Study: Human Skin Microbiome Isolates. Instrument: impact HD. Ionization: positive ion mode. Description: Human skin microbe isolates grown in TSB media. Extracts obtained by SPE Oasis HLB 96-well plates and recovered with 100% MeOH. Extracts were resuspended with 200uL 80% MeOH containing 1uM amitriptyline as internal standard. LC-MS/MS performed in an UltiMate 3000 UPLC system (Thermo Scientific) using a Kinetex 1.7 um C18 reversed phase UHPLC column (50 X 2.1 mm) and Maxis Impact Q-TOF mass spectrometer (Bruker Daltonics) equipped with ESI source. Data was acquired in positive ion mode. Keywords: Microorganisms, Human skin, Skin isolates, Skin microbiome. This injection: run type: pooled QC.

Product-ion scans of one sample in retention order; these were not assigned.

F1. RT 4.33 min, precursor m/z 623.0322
ProductMz|I(rel)
269.9231|0.06
287.9337|0.05
289.9304|0.08
290.9148|0.06
311.9360|0.05
329.9470|0.05
331.9432|0.13
351.9505|0.10
353.9449|0.05
373.9561|0.05
393.9627|0.26
395.9590|0.05
413.9704|0.18
415.9658|0.15
455.9820|0.21
457.9776|0.06
475.9887|0.23
477.9849|0.38
540.0041|1.00
541.0070|0.10
558.0144|0.33
623.0312|0.84

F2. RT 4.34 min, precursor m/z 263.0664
ProductMz|I(rel)
130.9761|0.03
132.0188|0.13
148.9871|0.05
180.0585|0.04
190.0439|0.04
206.0643|0.09
207.0698|0.05
208.0578|0.06
217.0572|0.04
218.0638|0.05
219.0738|0.17
220.0761|0.03
225.0241|0.05
234.0625|0.10
235.0699|0.43
236.0672|0.05
245.0547|0.02
263.0668|1.00

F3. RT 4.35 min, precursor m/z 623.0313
ProductMz|I(rel)
269.9219|0.05
289.9302|0.07
290.9148|0.06
291.9261|0.05
311.9366|0.04
331.9432|0.13
333.9393|0.04
351.9493|0.10
353.9454|0.06
373.9543|0.05
393.9619|0.24
395.9590|0.05
413.9698|0.15
415.9648|0.13
455.9825|0.19
457.9775|0.07
475.9894|0.24
477.9839|0.35
540.0032|1.00
541.0068|0.09
558.0142|0.32
623.0314|0.86

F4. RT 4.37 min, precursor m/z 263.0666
ProductMz|I(rel)
98.9473|0.03
130.9761|0.15
132.0178|0.19
136.0492|0.03
148.9870|0.08
165.0470|0.03
180.0597|0.02
190.0410|0.05
205.0590|0.03
206.0635|0.09
207.0150|0.03
207.0760|0.04
208.0558|0.07
208.9923|0.04
217.0581|0.05
219.0745|0.22
225.0235|0.06
234.0617|0.15
235.0697|0.40
236.0726|0.04
237.0808|0.03
263.0658|1.00

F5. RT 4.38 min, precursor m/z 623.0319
ProductMz|I(rel)
269.9229|0.05
287.9346|0.04
289.9298|0.07
290.9157|0.04
311.9351|0.04
331.9431|0.14
333.9388|0.04
351.9502|0.10
353.9465|0.05
373.9542|0.05
393.9631|0.24
395.9587|0.05
413.9699|0.16
415.9664|0.13
455.9822|0.23
457.9781|0.06
475.9887|0.25
477.9844|0.40
540.0038|1.00
541.0062|0.09
558.0148|0.34
623.0312|0.84

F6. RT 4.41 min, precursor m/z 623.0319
ProductMz|I(rel)
125.9639|0.05
269.9230|0.05
287.9341|0.05
289.9305|0.08
290.9145|0.06
291.9258|0.04
331.9431|0.15
351.9508|0.10
353.9464|0.05
373.9569|0.04
393.9632|0.26
395.9594|0.05
413.9707|0.17
415.9661|0.14
455.9820|0.22
457.9771|0.06
475.9891|0.24
477.9851|0.40
540.0038|1.00
541.0057|0.10
558.0153|0.34
623.0312|0.79

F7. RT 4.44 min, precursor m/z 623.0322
ProductMz|I(rel)
269.9228|0.04
289.9310|0.07
331.9427|0.11
351.9503|0.09
353.9465|0.05
393.9633|0.22
413.9699|0.13
415.9653|0.14
455.9827|0.18
457.9778|0.06
475.9889|0.22
477.9850|0.37
478.9811|0.04
540.0039|1.00
541.0078|0.08
558.0146|0.31
623.0317|0.87

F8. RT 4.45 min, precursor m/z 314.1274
ProductMz|I(rel)
184.0910|0.07
212.0884|0.14
268.0824|1.00
269.0857|0.13
286.0944|0.07

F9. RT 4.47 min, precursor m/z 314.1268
ProductMz|I(rel)
184.0904|0.07
212.0879|0.15
268.0822|1.00
269.0855|0.13
286.0930|0.06

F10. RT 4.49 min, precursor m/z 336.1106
ProductMz|I(rel)
98.9448|0.03
112.9638|0.02
130.9758|0.06
148.9894|0.05
166.9997|0.03
308.0779|0.13
336.1106|1.00

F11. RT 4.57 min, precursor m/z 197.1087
ProductMz|I(rel)
70.0302|0.52
72.0459|0.09
95.0170|0.20
98.0293|0.35
98.9450|0.19
100.0455|0.07
111.9991|0.06
114.9210|0.05
121.0021|0.24
122.0018|0.06
124.0842|0.23
124.9895|0.07
132.9325|0.11
137.0430|0.10
141.1117|0.06
149.0352|0.11
153.0411|0.20
154.0493|1.00
155.0547|0.06
169.1112|0.17
180.0795|0.06
197.1083|0.27

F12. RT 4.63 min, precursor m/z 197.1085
ProductMz|I(rel)
70.0304|0.57
72.0466|0.17
72.9028|0.14
95.0166|0.12
98.0295|0.68
98.9444|0.20
100.0472|0.13
116.9558|0.13
121.0032|0.15
124.0845|0.38
124.9902|0.06
125.0439|0.06
132.9298|0.15
137.0447|0.07
141.1160|0.08
142.9277|0.06
150.9450|0.10
153.0411|0.20
154.0498|1.00
169.1104|0.25
170.1130|0.07
197.1080|0.27

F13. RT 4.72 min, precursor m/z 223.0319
ProductMz|I(rel)
84.9277|0.09
92.9897|0.12
98.9453|0.20
111.9966|0.10
112.9643|0.10
116.9593|0.12
130.9743|0.25
148.9843|0.19
151.0020|0.09
167.0007|0.10
169.0135|0.18
170.9934|0.09
190.9810|0.49
192.9779|0.14
207.0147|0.67
208.9948|1.00
209.9915|0.10
210.9877|0.19

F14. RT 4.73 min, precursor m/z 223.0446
ProductMz|I(rel)
132.9875|0.04
151.0009|0.05
169.0120|0.11
189.0010|0.04
190.9805|0.63
191.9808|0.07
192.9781|0.06
196.9562|0.04
207.0130|0.62
208.0155|0.06
208.9922|1.00
209.9938|0.13
210.9904|0.08

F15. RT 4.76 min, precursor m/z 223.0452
ProductMz|I(rel)
73.0119|0.05
151.0000|0.08
169.0119|0.14
190.9808|0.64
191.9815|0.07
192.9774|0.07
196.9546|0.06
207.0131|0.59
208.0131|0.05
208.9929|1.00
209.9924|0.09
210.9895|0.09

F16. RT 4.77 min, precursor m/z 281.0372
ProductMz|I(rel)
73.0124|0.08
91.0235|0.10
95.0517|0.05
105.0406|0.07
112.9628|0.10
130.9759|0.27
148.9879|0.21
166.9986|0.15
190.9860|0.06
191.0033|0.07
207.0064|0.07
225.0245|0.34
227.0114|0.12
248.9708|0.20
265.0041|0.44
266.9843|1.00
267.9827|0.23
268.9806|0.17
281.0359|0.28

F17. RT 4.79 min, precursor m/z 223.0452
ProductMz|I(rel)
73.0123|0.07
150.9993|0.10
169.0110|0.11
190.9806|0.67
191.9813|0.05
192.9775|0.05
196.9561|0.07
207.0130|0.56
208.0149|0.06
208.9929|1.00
209.9945|0.08
210.9893|0.09
214.9680|0.04

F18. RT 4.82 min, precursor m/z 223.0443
ProductMz|I(rel)
73.0118|0.16
130.9736|0.11
132.9879|0.07
133.9894|0.07
148.9876|0.11
151.0017|0.10
152.9819|0.05
169.0104|0.17
170.0145|0.06
170.9937|0.08
188.9999|0.07
190.9810|0.97
192.9787|0.05
196.9555|0.11
198.9594|0.05
207.0124|0.68
208.9938|1.00
209.9936|0.25
210.9920|0.14
214.9661|0.09

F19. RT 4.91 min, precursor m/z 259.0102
ProductMz|I(rel)
98.9448|0.22
100.9615|0.07
106.0340|0.05
107.0188|0.06
112.9614|0.11
116.9573|0.14
130.9754|1.00
148.9866|0.67
166.9578|0.10
167.0012|0.28
184.9692|0.09
223.0318|0.06

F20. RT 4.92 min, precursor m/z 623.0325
ProductMz|I(rel)
269.9232|0.05
289.9303|0.07
290.9155|0.05
291.9259|0.04
329.9471|0.07
331.9428|0.15
333.9386|0.05
351.9499|0.09
353.9458|0.06
373.9558|0.05
393.9635|0.26
395.9569|0.04
413.9704|0.17
415.9659|0.14
455.9821|0.23
457.9789|0.06
475.9896|0.23
477.9854|0.39
540.0038|1.00
541.0070|0.09
558.0150|0.35
623.0320|0.86

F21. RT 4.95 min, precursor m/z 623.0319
ProductMz|I(rel)
269.9223|0.06
287.9340|0.04
289.9310|0.07
290.9146|0.05
291.9258|0.04
311.9351|0.05
329.9467|0.05
331.9437|0.14
351.9510|0.09
353.9461|0.05
393.9622|0.24
395.9595|0.05
413.9699|0.15
415.9663|0.14
455.9829|0.22
457.9794|0.07
475.9889|0.24
477.9853|0.38
540.0040|1.00
541.0060|0.09
558.0157|0.33
623.0311|0.86

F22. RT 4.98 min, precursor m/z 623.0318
ProductMz|I(rel)
269.9222|0.05
287.9338|0.06
289.9310|0.08
290.9161|0.05
291.9242|0.05
331.9435|0.13
333.9395|0.05
351.9504|0.10
353.9451|0.05
373.9569|0.05
393.9633|0.26
395.9596|0.05
413.9706|0.15
415.9662|0.14
455.9819|0.21
457.9792|0.08
475.9891|0.26
477.9845|0.40
540.0034|1.00
541.0066|0.09
558.0146|0.34
623.0311|0.88

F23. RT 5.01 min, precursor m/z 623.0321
ProductMz|I(rel)
269.9230|0.05
289.9305|0.08
290.9147|0.04
291.9268|0.05
329.9479|0.04
331.9428|0.14
333.9396|0.05
351.9509|0.09
353.9463|0.05
373.9553|0.04
393.9626|0.25
395.9603|0.04
413.9706|0.15
415.9669|0.14
455.9817|0.20
457.9795|0.06
475.9892|0.24
477.9850|0.40
540.0034|1.00
541.0068|0.10
558.0142|0.32
623.0314|0.81

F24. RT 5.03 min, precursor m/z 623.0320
ProductMz|I(rel)
125.9645|0.05
269.9227|0.05
287.9346|0.05
289.9296|0.09
290.9147|0.05
291.9260|0.04
329.9483|0.05
331.9435|0.14
351.9508|0.11
353.9460|0.05
393.9630|0.26
395.9589|0.05
413.9699|0.17
415.9660|0.13
455.9820|0.23
457.9784|0.06
475.9894|0.23
477.9856|0.40
540.0040|1.00
541.0078|0.09
558.0145|0.34
623.0314|0.84

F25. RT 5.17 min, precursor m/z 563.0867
ProductMz|I(rel)
561.3838|0.04
563.0878|1.00

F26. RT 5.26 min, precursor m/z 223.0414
ProductMz|I(rel)
168.9613|0.06
169.0129|0.06
170.9929|0.06
189.0022|0.07
190.9793|0.59
207.0125|0.46
208.0174|0.05
208.9931|1.00
209.9926|0.13
210.9922|0.06
214.9709|0.07

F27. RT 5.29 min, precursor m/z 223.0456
ProductMz|I(rel)
150.9995|0.06
169.0122|0.08
178.9426|0.04
189.0008|0.04
190.9807|0.57
191.9808|0.07
196.9555|0.07
207.0133|0.59
208.0152|0.07
208.9928|1.00
209.9936|0.11
210.9917|0.09
214.9689|0.05

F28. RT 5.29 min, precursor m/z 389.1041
ProductMz|I(rel)
149.0203|0.09
167.0324|0.11
207.0133|0.22
223.0456|0.35
224.0458|0.08
225.0254|1.00
226.0257|0.21
227.0215|0.11
281.0374|0.11
283.0177|0.06
299.0491|0.34
300.0498|0.09
301.0475|0.05

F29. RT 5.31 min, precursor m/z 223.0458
ProductMz|I(rel)
73.0124|0.06
150.9989|0.10
169.0123|0.06
190.9803|0.63
191.9819|0.11
192.9770|0.05
196.9561|0.08
207.0134|0.54
208.0131|0.06
208.9931|1.00
209.9938|0.14
210.9885|0.09

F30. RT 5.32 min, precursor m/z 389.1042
ProductMz|I(rel)
149.0200|0.09
167.0329|0.10
207.0133|0.22
208.0140|0.04
223.0457|0.37
224.0467|0.07
225.0255|1.00
226.0260|0.20
227.0217|0.11
281.0372|0.11
283.0186|0.07
299.0490|0.32
300.0496|0.09
301.0476|0.05

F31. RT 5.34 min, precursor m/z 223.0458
ProductMz|I(rel)
132.9866|0.07
136.9836|0.04
150.9994|0.08
164.9622|0.04
169.0119|0.14
178.9443|0.05
180.9577|0.07
189.0028|0.05
190.9804|0.80
191.9821|0.06
192.9778|0.07
196.9559|0.08
198.9707|0.04
207.0136|0.79
208.0147|0.07
208.9923|1.00
209.9938|0.15
210.9893|0.14
214.9670|0.07

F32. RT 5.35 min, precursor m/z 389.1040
ProductMz|I(rel)
149.0202|0.09
167.0319|0.09
207.0138|0.19
223.0454|0.32
224.0470|0.07
225.0255|1.00
226.0260|0.21
227.0186|0.08
281.0376|0.10
283.0179|0.06
299.0486|0.33
300.0496|0.08
301.0478|0.05

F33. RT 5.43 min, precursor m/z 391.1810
ProductMz|I(rel)
149.0197|0.08
167.0314|0.14
207.0118|0.18
208.9942|0.08
223.0453|0.37
225.0256|1.00
226.0266|0.15
227.0224|0.13
266.9842|0.10
281.0351|0.11
283.0207|0.11
285.0058|0.06
299.0490|0.40
300.0487|0.05
391.1757|0.07

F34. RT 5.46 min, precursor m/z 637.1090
ProductMz|I(rel)
283.2502|0.06
619.1031|0.05
621.1541|0.12
622.1542|0.06
637.1095|1.00

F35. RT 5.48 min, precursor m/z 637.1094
ProductMz|I(rel)
255.2194|0.03
283.2463|0.05
621.1396|0.08
622.1624|0.06
637.1083|1.00

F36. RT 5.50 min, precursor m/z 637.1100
ProductMz|I(rel)
637.1089|1.00

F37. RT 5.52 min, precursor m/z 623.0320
ProductMz|I(rel)
125.9641|0.05
269.9225|0.05
287.9350|0.06
289.9296|0.09
290.9141|0.05
291.9260|0.05
329.9486|0.05
331.9431|0.15
351.9504|0.11
353.9482|0.05
373.9563|0.05
393.9634|0.28
413.9691|0.17
415.9666|0.16
455.9824|0.20
457.9761|0.07
475.9887|0.22
477.9848|0.41
540.0037|1.00
541.0051|0.10
558.0140|0.36
623.0315|0.85

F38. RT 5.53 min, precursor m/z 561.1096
ProductMz|I(rel)
299.0494|0.03
559.2994|0.03
561.1072|1.00

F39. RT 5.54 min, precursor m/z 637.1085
ProductMz|I(rel)
130.9776|0.07
311.2862|0.04
621.1555|0.03
635.2457|0.04
635.3107|0.06
637.1068|1.00

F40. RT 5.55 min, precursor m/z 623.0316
ProductMz|I(rel)
269.9223|0.05
287.9344|0.04
289.9304|0.08
290.9155|0.05
291.9248|0.05
331.9430|0.14
333.9409|0.05
351.9505|0.10
352.9383|0.05
353.9464|0.05
393.9632|0.27
395.9593|0.05
413.9706|0.16
415.9656|0.13
455.9818|0.21
457.9788|0.07
475.9885|0.28
477.9853|0.34
540.0036|1.00
541.0094|0.09
558.0150|0.36
623.0312|0.91

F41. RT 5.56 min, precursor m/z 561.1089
ProductMz|I(rel)
233.0498|0.02
559.1252|0.03
561.1083|1.00

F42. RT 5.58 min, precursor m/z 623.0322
ProductMz|I(rel)
287.9337|0.05
289.9299|0.08
290.9147|0.05
311.9343|0.05
329.9470|0.05
331.9440|0.14
333.9379|0.05
351.9521|0.11
353.9473|0.05
373.9575|0.05
393.9631|0.25
395.9588|0.05
413.9696|0.18
415.9660|0.14
455.9834|0.21
457.9784|0.07
475.9900|0.26
477.9853|0.42
540.0042|1.00
541.0060|0.09
558.0150|0.32
623.0316|0.78

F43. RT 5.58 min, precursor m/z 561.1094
ProductMz|I(rel)
226.0275|0.02
227.0244|0.02
355.0626|0.02
357.0557|0.02
559.1349|0.04
559.2934|0.03
561.1085|1.00

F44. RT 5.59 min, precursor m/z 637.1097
ProductMz|I(rel)
129.0821|0.02
283.2501|0.03
311.2818|0.02
595.1727|0.02
635.3140|0.03
637.1080|1.00

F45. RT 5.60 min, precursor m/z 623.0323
ProductMz|I(rel)
125.9643|0.05
269.9231|0.05
287.9332|0.04
289.9315|0.06
290.9155|0.05
311.9358|0.05
331.9430|0.12
333.9388|0.05
351.9508|0.10
353.9460|0.04
373.9561|0.05
393.9631|0.24
413.9703|0.16
415.9655|0.14
455.9820|0.22
457.9785|0.06
475.9910|0.23
477.9859|0.41
540.0040|1.00
541.0073|0.09
558.0153|0.33
623.0313|0.88

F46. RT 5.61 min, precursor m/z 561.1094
ProductMz|I(rel)
357.0567|0.02
559.1257|0.06
559.2867|0.07
559.5186|0.02
561.1071|1.00

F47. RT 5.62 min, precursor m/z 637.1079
ProductMz|I(rel)
149.0167|0.03
283.2478|0.09
311.2845|0.05
359.0225|0.02
360.0171|0.02
595.1742|0.04
635.3135|0.02
637.1094|1.00

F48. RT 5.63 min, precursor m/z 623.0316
ProductMz|I(rel)
125.9647|0.05
287.9346|0.06
289.9294|0.09
290.9148|0.05
291.9258|0.05
329.9478|0.06
331.9427|0.14
333.9387|0.05
351.9504|0.09
353.9451|0.05
393.9636|0.24
395.9605|0.06
413.9709|0.16
415.9660|0.13
455.9815|0.21
457.9788|0.07
475.9895|0.22
477.9855|0.42
540.0040|1.00
541.0065|0.10
558.0140|0.34
623.0322|0.84

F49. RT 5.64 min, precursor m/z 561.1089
ProductMz|I(rel)
123.0136|0.07
519.2658|0.06
559.1359|0.14
559.2938|0.08
559.3859|0.07
559.5138|0.08
561.1091|1.00

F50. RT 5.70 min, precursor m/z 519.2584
ProductMz|I(rel)
225.0298|0.02
251.0301|0.04
307.0949|0.08
349.1864|0.02
363.1639|0.10
364.1647|0.03
419.2310|0.02
517.3738|0.02
519.2581|1.00

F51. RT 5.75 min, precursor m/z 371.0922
ProductMz|I(rel)
73.0120|0.29
74.0152|0.05
91.0253|0.10
149.0210|0.10
167.0318|0.10
225.0266|0.06
266.9836|0.40
267.9830|0.08
268.9630|0.36
269.9698|0.06
270.9603|0.07
281.0370|0.16
282.0407|0.05
283.0165|0.10
284.0164|0.07
284.9967|1.00
285.9954|0.25
286.9928|0.20
299.0479|0.46
300.0510|0.11
301.0454|0.07
303.0059|0.10

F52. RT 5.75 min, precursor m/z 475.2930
ProductMz|I(rel)
223.0445|0.16
225.0251|0.22
251.0307|0.91
252.0352|0.17
281.0378|0.09
299.0494|0.26
307.0970|1.00
308.1003|0.20
363.1624|0.69
364.1658|0.21
419.2288|0.04

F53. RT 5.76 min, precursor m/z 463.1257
ProductMz|I(rel)
149.0204|0.07
167.0323|0.07
207.0134|0.18
208.0135|0.04
223.0457|0.56
224.0466|0.13
225.0255|0.96
226.0263|0.22
227.0213|0.12
266.9845|0.06
281.0374|0.30
282.0379|0.11
283.0198|0.09
284.9961|0.14
285.9965|0.05
297.0699|0.04
299.0492|1.00
300.0500|0.32
301.0470|0.15
355.0600|0.09

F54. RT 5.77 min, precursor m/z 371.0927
ProductMz|I(rel)
73.0119|0.21
91.0260|0.10
149.0204|0.07
167.0323|0.13
169.0125|0.06
225.0245|0.08
250.9525|0.07
265.0036|0.07
266.9844|0.59
267.9852|0.10
268.9641|0.32
269.9664|0.06
270.9618|0.06
281.0382|0.11
283.0192|0.14
284.9966|1.00
285.9969|0.21
286.9928|0.15
299.0481|0.45
300.0504|0.11
301.0491|0.10
303.0081|0.18

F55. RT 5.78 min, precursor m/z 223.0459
ProductMz|I(rel)
73.0119|0.05
150.9999|0.06
169.0119|0.10
190.9805|0.54
191.9814|0.06
196.9564|0.08
207.0132|0.56
208.0132|0.06
208.9926|1.00
209.9936|0.08
210.9906|0.10

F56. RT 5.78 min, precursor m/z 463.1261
ProductMz|I(rel)
149.0203|0.08
167.0326|0.07
207.0131|0.20
208.0141|0.04
223.0458|0.55
224.0467|0.14
225.0255|0.96
226.0261|0.22
227.0210|0.11
266.9848|0.07
281.0375|0.33
282.0385|0.11
283.0192|0.10
284.9970|0.14
285.9969|0.04
297.0692|0.04
299.0493|1.00
300.0497|0.33
301.0472|0.16
355.0601|0.08

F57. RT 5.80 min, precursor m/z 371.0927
ProductMz|I(rel)
73.0121|0.28
91.0254|0.07
149.0204|0.10
167.0335|0.14
169.0133|0.06
225.0246|0.06
266.9842|0.54
267.9839|0.10
268.9644|0.29
269.9626|0.10
270.9607|0.05
281.0371|0.13
283.0193|0.18
284.9963|1.00
285.9967|0.19
286.9942|0.13
299.0494|0.49
300.0490|0.10
301.0463|0.07
303.0073|0.14
355.0581|0.08

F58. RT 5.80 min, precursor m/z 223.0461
ProductMz|I(rel)
73.0125|0.04
150.9999|0.05
169.0127|0.13
189.0026|0.04
190.9803|0.65
191.9808|0.08
192.9783|0.06
196.9556|0.06
207.0131|0.53
208.0140|0.06
208.9930|1.00
209.9930|0.10
210.9910|0.07
214.9682|0.06

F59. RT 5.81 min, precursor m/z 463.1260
ProductMz|I(rel)
149.0199|0.06
167.0325|0.07
207.0133|0.19
208.0145|0.05
223.0459|0.55
224.0466|0.13
225.0256|0.95
226.0262|0.22
227.0215|0.11
266.9847|0.06
281.0376|0.31
282.0385|0.10
283.0198|0.11
284.9968|0.15
285.9977|0.04
297.0701|0.04
299.0493|1.00
300.0499|0.30
301.0474|0.15
355.0603|0.08

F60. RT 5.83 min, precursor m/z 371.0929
ProductMz|I(rel)
73.0119|0.39
149.0244|0.11
151.0034|0.07
167.0334|0.08
225.0255|0.08
266.9845|0.41
267.9829|0.08
268.9669|0.40
270.9582|0.17
281.0357|0.14
283.0200|0.14
284.0173|0.08
284.9966|1.00
285.9987|0.14
286.9938|0.14
299.0483|0.45
300.0494|0.08
301.0483|0.11
303.0064|0.16
355.0610|0.09
368.4167|0.18
369.4178|0.08

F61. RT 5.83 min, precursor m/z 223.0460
ProductMz|I(rel)
73.0121|0.05
91.0260|0.05
118.9717|0.06
151.0024|0.05
169.0135|0.08
170.0128|0.04
170.9915|0.04
190.9799|0.40
191.9814|0.09
192.9803|0.06
196.9548|0.06
207.0135|0.62
208.0138|0.12
208.9921|1.00
209.9939|0.20
210.9854|0.08
214.9661|0.06

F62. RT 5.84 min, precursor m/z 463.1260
ProductMz|I(rel)
149.0200|0.07
167.0323|0.08
207.0136|0.17
223.0456|0.50
224.0467|0.13
225.0251|0.93
226.0264|0.23
227.0221|0.12
266.9849|0.06
281.0381|0.29
282.0381|0.09
283.0177|0.11
284.9970|0.15
285.9981|0.04
299.0495|1.00
300.0495|0.31
301.0484|0.13
355.0601|0.06

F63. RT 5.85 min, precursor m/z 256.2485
ProductMz|I(rel)
88.0442|0.10
102.0624|0.11
116.0774|0.05
172.1535|0.03
256.2487|1.00
